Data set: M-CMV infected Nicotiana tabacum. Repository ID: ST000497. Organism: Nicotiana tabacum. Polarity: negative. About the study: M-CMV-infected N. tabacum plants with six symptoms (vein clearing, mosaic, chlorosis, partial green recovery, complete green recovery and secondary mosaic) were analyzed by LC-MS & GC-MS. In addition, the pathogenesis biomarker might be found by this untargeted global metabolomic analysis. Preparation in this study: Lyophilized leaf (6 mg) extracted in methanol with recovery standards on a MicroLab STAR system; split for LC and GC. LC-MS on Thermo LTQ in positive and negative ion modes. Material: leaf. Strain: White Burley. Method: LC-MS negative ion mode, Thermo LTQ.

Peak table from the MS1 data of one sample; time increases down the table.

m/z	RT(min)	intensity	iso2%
833.9	6.21	4.4e4	-
728.7	6.21	9.1e3	-
592.7	6.21	8.0e3	-
695.5	6.21	7.1e3	-
622.8	6.21	6.5e3	-
750.6	6.21	7.6e3	-
373.1	6.22	1.2e5	-
860.2	6.22	9.6e4	-
637.6	6.22	1.1e4	-
166.1	6.22	8.1e3	-
743.6	6.22	6.3e3	-
329.0	6.23	6.6e4	-
372.2	6.23	2.9e4	-
328.5	6.23	1.3e4	-
846.3	6.24	5.8e4	26
845.6	6.24	1.5e4	-
165.1	6.27	1.7e4	-
144.9	6.31	3.9e4	-
228.8	6.31	6.4e3	11
122.1	6.61	7.0e3	-
